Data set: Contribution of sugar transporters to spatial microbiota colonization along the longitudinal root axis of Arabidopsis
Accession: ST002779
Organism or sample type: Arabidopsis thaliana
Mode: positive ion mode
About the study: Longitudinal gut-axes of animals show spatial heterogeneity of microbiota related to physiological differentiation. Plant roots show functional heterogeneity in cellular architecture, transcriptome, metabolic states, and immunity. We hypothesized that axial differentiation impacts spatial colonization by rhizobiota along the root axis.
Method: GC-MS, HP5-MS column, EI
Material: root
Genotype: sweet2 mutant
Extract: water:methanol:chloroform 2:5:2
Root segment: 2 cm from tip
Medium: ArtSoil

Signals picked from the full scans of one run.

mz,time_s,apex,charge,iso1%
504.1,1148,1.6e3,-,-
204.0,1157,2.4e3,-,-
371.3,1160,4.4e3,1,38
205.0,1160,1.8e3,-,-
179.0,1169,2.2e3,-,-
218.0,1171,3.2e3,-,-
221.1,1171,3.1e3,1,26
246.1,1171,2.6e3,1,25
295.0,1171,1.6e3,1,26
186.1,1171,9.7e3,1,19
232.1,1171,1.9e3,-,-
117.0,1175,3.2e3,-,-
204.0,1176,2.7e3,-,-
204.1,1180,5.4e3,-,-
205.1,1180,1.7e3,-,-
129.0,1186,3.7e3,-,-
161.0,1197,3.8e3,-,-
151.0,1197,3.4e3,1,20
67.0,1197,2.4e3,-,-
256.0,1197,2.3e3,-,-
114.0,1197,1.8e3,-,-
247.1,1198,1.2e4,1,23
347.1,1198,1.2e4,-,-
69.0,1198,1.2e4,-,-
306.1,1198,1.1e4,-,-
183.0,1198,9.3e3,1,17
101.0,1198,8.5e3,-,-
177.0,1198,7.8e3,1,21
145.0,1198,7.5e3,-,-
113.0,1198,7.0e3,-,-
163.0,1198,6.8e3,1,19
199.0,1198,6.7e3,1,22
175.0,1198,6.0e3,-,-
292.1,1198,5.9e3,-,-
102.1,1198,5.8e3,-,-
303.1,1198,5.6e3,-,-
115.0,1198,5.6e3,-,-
141.0,1198,5.5e3,-,-
109.0,1198,5.5e3,-,-
348.1,1198,4.8e3,-,-
139.0,1198,4.3e3,-,-
318.1,1198,4.1e3,-,-
401.0,1198,3.6e3,1,43
187.0,1198,3.5e3,-,-
304.1,1198,3.5e3,-,-
464.2,1198,3.4e3,1,49
349.1,1198,3.3e3,1,29
277.1,1198,3.2e3,-,-
343.0,1198,3.0e3,1,38
99.0,1198,3.0e3,-,-
87.0,1198,2.9e3,-,-
359.1,1198,2.9e3,-,-
167.0,1198,2.9e3,-,-
335.1,1198,2.8e3,1,37
270.1,1198,2.5e3,-,-
377.2,1198,2.3e3,-,-
88.0,1198,2.0e3,-,-
61.0,1198,1.8e3,-,-
416.0,1198,1.7e3,-,-
82.0,1198,1.6e3,-,-
450.2,1198,1.3e4,-,-
241.1,1198,1.0e4,-,-
232.1,1198,1.0e4,-,-
293.1,1198,9.7e3,1,29
233.1,1198,9.3e3,-,-
295.1,1198,9.3e3,-,-
431.1,1198,8.6e3,1,33
435.2,1198,8.4e3,-,-
227.1,1198,8.0e3,-,-
341.0,1198,7.6e3,1,37
81.0,1198,7.4e3,-,-
142.1,1198,7.1e3,-,-
307.1,1198,6.7e3,1,28
317.1,1198,6.7e3,-,-
89.0,1198,6.5e3,-,-
346.1,1198,6.2e3,-,-
436.2,1198,5.5e3,-,-
173.0,1198,5.4e3,-,-
503.1,1198,5.2e3,-,-
116.0,1198,5.2e3,-,-
255.1,1198,5.0e3,-,-
267.0,1198,4.9e3,-,-
201.0,1198,4.8e3,-,-
156.0,1198,4.7e3,-,-
265.0,1198,4.4e3,-,-
369.1,1198,4.3e3,1,37
242.1,1198,4.2e3,-,-
153.0,1198,3.9e3,-,-
289.1,1198,3.8e3,-,-
202.0,1198,3.7e3,-,-
181.0,1198,3.6e3,-,-
296.1,1198,3.3e3,-,-
85.0,1198,3.3e3,-,-
185.0,1198,3.2e3,1,21
504.1,1198,3.0e3,-,-
463.2,1198,2.9e3,-,-
373.1,1198,2.9e3,-,-
275.1,1198,2.8e3,1,23
263.1,1198,2.7e3,1,29
228.1,1198,2.7e3,-,-
